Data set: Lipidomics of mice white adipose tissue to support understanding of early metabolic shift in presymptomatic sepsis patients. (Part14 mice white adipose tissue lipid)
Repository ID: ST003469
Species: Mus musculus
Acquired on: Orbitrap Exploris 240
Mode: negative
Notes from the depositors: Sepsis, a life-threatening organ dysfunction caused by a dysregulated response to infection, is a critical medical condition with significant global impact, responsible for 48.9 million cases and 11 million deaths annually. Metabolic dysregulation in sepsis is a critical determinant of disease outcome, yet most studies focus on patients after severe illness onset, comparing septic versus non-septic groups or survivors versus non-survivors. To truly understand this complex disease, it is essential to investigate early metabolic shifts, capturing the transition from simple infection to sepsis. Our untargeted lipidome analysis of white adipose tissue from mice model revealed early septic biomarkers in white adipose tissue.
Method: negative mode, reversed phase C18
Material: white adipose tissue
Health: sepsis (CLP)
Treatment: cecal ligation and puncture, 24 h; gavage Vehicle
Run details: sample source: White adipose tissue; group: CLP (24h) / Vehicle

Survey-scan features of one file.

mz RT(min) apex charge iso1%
201.071 13.64 2.3e5 - -
1300.170 13.64 2.3e5 1 127
650.572 13.64 1.8e5 - -
941.635 13.65 2.5e5 1 87
983.617 13.65 2.5e5 - -
1219.176 13.65 2.2e5 - -
937.112 13.65 1.8e5 - -
805.594 13.65 1.8e5 - -
1074.167 13.65 1.6e5 - -
1086.129 13.66 9.1e5 1 103
1085.128 13.66 7.8e5 - -
848.649 13.66 6.5e5 1 70
1271.214 13.66 3.3e5 - -
1322.188 13.66 2.6e5 1 128
905.227 13.67 5.6e5 - -
907.226 13.67 4.2e5 1 62
824.592 13.67 4.2e5 1 52
861.183 13.67 3.3e5 - -
863.183 13.67 2.5e5 - -
916.634 13.67 2.5e5 - -
1035.622 13.67 2.4e5 - -
1097.592 13.67 1.9e5 - -
1010.635 13.67 1.7e5 - -
821.630 13.68 7.0e5 1 50
967.634 13.68 5.9e5 1 44
1098.202 13.68 5.0e5 - -
970.597 13.68 4.5e5 1 44
1097.201 13.68 4.1e5 - -
961.618 13.68 3.3e5 1 90
976.583 13.68 2.9e5 - -
964.579 13.68 2.9e5 1 57
1029.605 13.68 2.7e5 - -
851.611 13.68 2.2e5 1 70
1032.567 13.68 1.6e5 - -
957.604 13.68 1.5e5 - -
1099.191 13.69 6.3e5 1 80
729.473 13.69 6.3e5 1 45
221.025 13.69 3.6e5 - -
889.618 13.69 2.9e5 1 52
883.621 13.69 1.7e5 - -
1038.584 13.69 1.5e5 1 69
738.370 13.70 5.3e5 - -
748.398 13.70 4.0e5 1 43
740.368 13.70 4.0e5 - -
730.338 13.70 3.5e5 - -
725.499 13.70 3.1e5 - -
728.341 13.70 3.1e5 - -
1227.214 13.70 3.0e5 1 113
758.427 13.70 2.1e5 - -
1181.176 13.70 1.9e5 - -
860.638 13.71 5.1e5 1 56
229.921 13.71 1.5e5 - -
870.667 13.72 3.4e5 1 56
780.591 13.73 2.9e5 1 46
1099.272 13.73 2.8e5 1 108
774.414 13.74 9.3e5 1 43
784.442 13.74 7.3e5 1 44
764.385 13.74 7.1e5 1 44
311.169 13.74 7.0e5 1 21
844.651 13.74 6.8e5 1 61
751.515 13.74 6.5e5 1 38
755.489 13.74 6.1e5 1 34
754.575 13.74 6.0e5 1 51
421.226 13.74 5.7e5 1 23
1102.185 13.74 2.8e5 - -
1367.152 13.74 2.8e5 1 128
277.184 13.74 2.1e5 - -
1322.932 13.74 2.0e5 - -
693.440 13.74 1.7e5 1 62
912.639 13.74 1.5e5 - -
377.272 13.74 1.4e5 - -
248.960 13.75 9.9e5 - -
491.359 13.75 8.6e5 1 34
325.184 13.75 7.2e5 1 21
639.520 13.75 5.3e5 1 39
1205.061 13.75 4.7e5 1 92
1369.150 13.75 3.8e5 1 81
758.352 13.75 3.7e5 1 39
297.153 13.75 3.4e5 - -
1009.130 13.75 2.7e5 1 93
1288.035 13.75 2.1e5 - -
265.148 13.75 2.0e5 - -
371.066 13.75 1.7e5 - -
844.605 13.75 1.7e5 1 60
372.901 13.75 1.7e5 - -
291.200 13.75 1.5e5 - -
750.517 13.75 1.5e5 - -
248.900 13.75 1.4e5 - -
679.507 13.77 4.8e5 1 43
733.543 13.77 3.2e5 1 49
1296.113 13.77 3.1e5 1 94
609.558 13.77 2.7e5 1 40
1295.112 13.77 2.3e5 - -
1251.067 13.77 2.2e5 1 119
449.312 13.77 1.4e5 - -
378.918 13.78 4.5e5 - -
1428.120 13.78 3.7e5 1 119
239.949 13.78 2.8e5 - -
508.876 13.78 2.2e5 - -
1337.068 13.78 1.9e5 1 117
1323.305 13.78 1.7e5 1 112
1189.230 13.78 1.5e5 1 117
1085.218 13.78 1.4e5 - -
1029.159 13.79 9.9e5 - -
1146.096 13.79 5.8e5 - -
1339.068 13.79 3.3e5 1 98
205.988 13.79 2.4e5 - -
1086.218 13.79 1.7e5 1 90
910.651 13.79 1.4e5 - -
521.082 13.80 3.5e5 1 54
288.936 13.80 3.1e5 - -
715.573 13.80 3.1e5 - -
1019.221 13.80 3.0e5 1 91
440.889 13.80 2.9e5 - -
861.183 13.80 2.6e5 - -
1191.099 13.80 2.4e5 1 118
862.184 13.80 2.3e5 - -
863.183 13.80 2.0e5 - -
1268.139 13.80 1.5e5 - -
1150.092 13.80 1.4e5 - -
763.421 13.80 1.4e5 - -
235.926 13.81 9.4e5 - -
665.536 13.81 7.3e5 1 43
810.458 13.81 7.2e5 1 61
304.914 13.81 5.3e5 - -
596.562 13.81 4.8e5 1 43
339.200 13.81 4.3e5 - -
1427.119 13.81 2.5e5 - -
1025.250 13.81 2.5e5 1 72
494.106 13.81 2.1e5 1 35
977.732 13.81 1.8e5 1 68
581.526 13.81 1.8e5 - -
1058.043 13.81 1.5e5 - -
765.422 13.81 1.3e5 - -
949.163 13.82 1.0e6 1 91
242.943 13.82 8.3e5 - -
800.429 13.82 8.1e5 1 54
777.530 13.82 6.8e5 1 35
1039.214 13.82 6.3e5 1 104
310.931 13.82 4.4e5 - -
746.570 13.82 4.4e5 1 40
877.123 13.82 3.6e5 1 66
784.367 13.82 3.6e5 1 43
492.109 13.82 2.3e5 - -
514.893 13.82 1.9e5 - -
205.840 13.82 1.9e5 - -
239.903 13.82 1.7e5 - -
1161.155 13.82 1.7e5 - -
1203.280 13.82 1.5e5 1 116
776.534 13.82 1.4e5 - -
719.456 13.82 1.3e5 - -
790.400 13.83 8.4e5 1 46
781.504 13.83 4.3e5 1 47
1324.108 13.83 3.7e5 1 94
1323.107 13.83 2.8e5 - -
803.379 13.83 1.3e5 - -
446.906 13.84 2.0e5 - -
225.897 13.84 2.0e5 - -
737.490 13.84 1.9e5 1 42
207.837 13.84 1.5e5 - -
628.544 13.85 9.4e5 1 43
772.586 13.85 6.7e5 1 48
654.559 13.85 3.6e5 - -
493.242 13.85 1.9e5 - -
261.892 13.85 1.7e5 - -
727.460 13.85 1.7e5 1 49
1154.202 13.85 1.3e5 1 81
655.562 13.86 7.2e5 1 48
706.560 13.86 5.3e5 1 41
1101.266 13.86 2.7e5 1 104
219.845 13.86 2.5e5 - -
1170.238 13.86 2.4e5 1 96
1091.223 13.86 1.5e5 - -
210.950 13.86 1.5e5 - -
256.955 13.86 1.4e5 - -
502.138 13.86 1.4e5 - -
1094.222 13.86 1.3e5 - -
1147.095 13.88 5.8e5 1 69
854.672 13.88 5.6e5 1 65
1145.095 13.88 4.9e5 - -
1247.219 13.88 3.1e5 - -
461.116 13.88 2.8e5 1 43
803.106 13.88 2.3e5 - -
971.189 13.88 2.0e5 - -
844.644 13.88 1.8e5 - -
215.868 13.88 1.5e5 - -
922.660 13.88 1.5e5 - -
420.841 13.88 1.4e5 - -
893.155 13.88 1.3e5 - -
748.602 13.88 1.3e5 - -
1248.219 13.89 4.2e5 1 97
758.630 13.89 3.4e5 1 65
612.549 13.89 3.1e5 1 36
1265.231 13.89 2.8e5 1 110
927.676 13.89 2.1e5 1 67
1161.225 13.89 1.4e5 - -
1279.297 13.89 1.4e5 1 103
828.656 13.90 9.9e5 1 53
1263.138 13.90 5.6e5 1 111
681.524 13.90 3.2e5 - -
527.447 13.90 2.7e5 1 33
1471.344 13.90 2.2e5 1 138
734.561 13.90 2.1e5 - -
833.674 13.91 6.1e5 1 51
806.387 13.91 3.2e5 1 48
818.628 13.91 2.6e5 1 52
803.546 13.91 2.6e5 - -
816.416 13.91 2.3e5 1 56
896.643 13.91 2.1e5 1 66
221.842 13.91 1.4e5 - -
807.520 13.91 1.3e5 - -
758.591 13.92 1.0e6 1 48
779.492 13.92 3.7e5 - -
789.521 13.92 3.3e5 - -
703.582 13.92 2.0e5 - -
871.690 13.94 3.0e5 - -
1364.143 13.94 2.4e5 1 111
1037.234 13.94 2.1e5 - -
576.863 13.94 1.9e5 - -
1399.209 13.94 1.9e5 - -
1155.187 13.94 1.6e5 - -
822.602 13.94 1.6e5 - -
203.087 13.95 7.5e5 - -
970.193 13.95 5.0e5 - -
1025.251 13.95 3.5e5 1 87
203.074 13.95 3.0e5 - -
1262.285 13.95 3.0e5 - -
872.691 13.95 2.7e5 - -
1038.235 13.95 2.5e5 1 84
1272.300 13.95 2.5e5 - -
201.071 13.95 2.4e5 - -
732.576 13.95 2.3e5 1 52
1386.174 13.95 2.0e5 1 122
1374.185 13.95 1.7e5 1 90
227.493 13.95 1.7e5 - -
1303.224 13.95 1.3e5 - -
241.056 13.96 9.0e5 - -
1273.304 13.96 6.1e5 1 108
951.233 13.96 5.9e5 1 79
1097.202 13.96 5.0e5 1 94
521.082 13.96 3.9e5 - -
1011.200 13.96 2.6e5 1 62
790.144 13.96 2.3e5 - -
1102.259 13.96 2.2e5 1 99
1291.198 13.96 2.2e5 1 116
1360.297 13.96 2.0e5 1 108
1396.207 13.96 1.7e5 1 103
837.645 13.96 1.6e5 - -
1359.304 13.96 1.4e5 - -
1231.206 13.97 2.9e5 1 70
1398.209 13.97 2.7e5 - -
975.631 13.97 2.4e5 1 80
1049.637 13.97 2.2e5 1 67
1043.620 13.97 2.2e5 - -
877.701 13.98 3.2e5 1 47
1153.187 13.98 2.8e5 1 84
862.665 13.98 2.2e5 - -
1151.187 13.98 2.1e5 1 114
723.592 13.98 1.9e5 - -
903.632 13.98 1.8e5 1 73
990.597 13.98 1.7e5 - -
981.650 13.99 4.5e5 1 66
1267.225 13.99 2.7e5 - -
835.645 13.99 2.6e5 - -
1192.163 14.00 8.0e5 1 91
1202.193 14.00 8.0e5 1 108
1183.268 14.00 7.9e5 1 98
801.636 14.00 5.4e5 1 56
852.633 14.00 4.7e5 1 61
1212.221 14.00 2.9e5 1 116
883.563 14.00 1.7e5 - -
873.534 14.00 1.3e5 - -
1184.134 14.02 3.0e5 1 81
1182.130 14.02 1.7e5 1 90
858.668 14.03 3.8e5 1 53
757.583 14.03 2.7e5 - -
1157.167 14.05 8.7e5 1 92
507.121 14.05 3.7e5 1 48
1330.038 14.05 1.9e5 1 62
1340.069 14.05 1.4e5 1 89
461.116 14.06 1.0e6 1 41
1169.238 14.06 8.6e5 1 104
970.192 14.06 3.6e5 - -
1120.241 14.06 3.2e5 1 67
1154.162 14.06 2.9e5 1 110
768.372 14.06 2.7e5 1 32
1233.264 14.06 2.4e5 1 118
1146.136 14.06 2.1e5 1 91
878.143 14.06 1.9e5 - -
1144.133 14.06 1.7e5 1 105
995.077 14.06 1.6e5 1 80
697.544 14.06 1.5e5 - -
778.400 14.06 1.4e5 - -
1093.220 14.07 6.8e5 1 72
1091.222 14.07 5.4e5 1 102
875.687 14.07 2.3e5 1 49
299.002 14.07 1.6e5 - -
789.144 14.08 3.6e5 - -
1206.263 14.08 3.4e5 1 95
637.589 14.08 3.0e5 1 42
790.145 14.08 2.9e5 1 73
1205.262 14.08 2.6e5 - -
640.589 14.08 1.4e5 - -
794.387 14.09 2.3e5 1 47
723.557 14.09 1.8e5 1 36
217.865 14.10 1.5e5 - -
804.416 14.10 1.3e5 1 57
720.371 14.12 3.0e5 1 35
742.635 14.13 4.9e5 1 47
710.630 14.13 3.2e5 1 46
1151.193 14.13 1.8e5 1 114
732.608 14.13 1.6e5 1 51
700.602 14.13 1.3e5 - -
1119.209 14.14 7.4e5 1 51
1229.204 14.14 2.7e5 1 101
679.607 14.14 2.4e5 - -
1206.098 14.14 1.5e5 - -
730.575 14.14 1.4e5 1 48
1150.137 14.15 3.6e5 1 55
261.892 14.15 2.9e5 - -
1153.192 14.15 2.8e5 1 81
1148.146 14.15 2.2e5 1 94
692.620 14.15 1.8e5 1 49
668.575 14.15 1.7e5 - -
669.579 14.15 1.6e5 - -
684.616 14.15 1.5e5 1 54
652.588 14.16 4.4e5 1 47
756.590 14.16 2.4e5 1 57
708.615 14.16 1.8e5 1 63
642.560 14.16 1.4e5 1 45
205.840 14.17 3.1e5 - -
207.837 14.17 2.9e5 - -
215.868 14.17 2.5e5 - -
221.842 14.17 2.4e5 - -
263.889 14.17 2.0e5 - -
502.138 14.17 2.0e5 - -
229.921 14.17 1.9e5 - -
1421.178 14.17 1.7e5 1 122
1371.167 14.17 1.5e5 1 95
1085.129 14.18 8.2e5 1 96
219.845 14.18 3.6e5 - -
842.672 14.18 3.5e5 1 45
1361.209 14.18 1.8e5 1 96
682.596 14.18 1.8e5 - -
1179.176 14.18 1.7e5 - -
1364.214 14.18 1.5e5 - -
636.593 14.18 1.5e5 - -
231.917 14.18 1.3e5 - -
1206.261 14.19 9.6e5 1 102
1205.261 14.19 7.8e5 - -
1265.228 14.19 2.2e5 - -
874.698 14.19 2.1e5 - -
521.083 14.19 1.7e5 1 51
847.691 14.19 1.6e5 - -
1146.094 14.20 1.8e5 1 86
745.137 14.21 3.9e5 1 57
1190.236 14.21 3.1e5 1 88
1100.197 14.21 2.2e5 1 75
1438.163 14.21 2.1e5 1 92
704.621 14.21 1.7e5 - -
1409.207 14.21 1.6e5 - -
240.058 14.22 7.0e5 - -
203.087 14.22 4.7e5 - -
1025.251 14.22 4.4e5 1 86
1100.273 14.22 3.5e5 1 98
298.047 14.22 2.8e5 - -
666.604 14.22 2.6e5 1 40
885.706 14.22 2.5e5 1 41
789.144 14.22 2.2e5 - -
299.044 14.22 2.1e5 - -
1434.317 14.22 1.7e5 1 118
1336.304 14.22 1.7e5 - -
1470.225 14.22 1.6e5 1 131
203.074 14.22 1.5e5 - -
1270.229 14.22 1.4e5 - -
1018.741 14.22 1.4e5 - -
696.598 14.22 1.3e5 - -
387.097 14.24 1.0e6 1 33
743.139 14.24 7.2e5 - -
241.056 14.24 4.9e5 - -
1347.324 14.24 4.5e5 1 115
1354.192 14.24 3.9e5 1 107
768.651 14.24 3.1e5 1 73
1460.201 14.24 2.5e5 1 97
1099.272 14.24 1.7e5 - -
951.234 14.24 1.5e5 1 82
1366.214 14.24 1.3e5 - -
1141.592 14.24 1.3e5 - -
995.665 14.25 8.8e5 1 62
876.680 14.25 4.0e5 1 49
1063.652 14.25 3.7e5 1 73
917.648 14.25 3.3e5 1 53
1004.613 14.25 3.2e5 1 62
985.636 14.25 2.3e5 1 62
1011.639 14.25 1.6e5 1 97
1053.623 14.25 1.6e5 - -
911.653 14.25 1.5e5 1 53
445.084 14.25 1.4e5 - -
1193.609 14.25 1.4e5 - -
1129.264 14.25 1.3e5 1 78
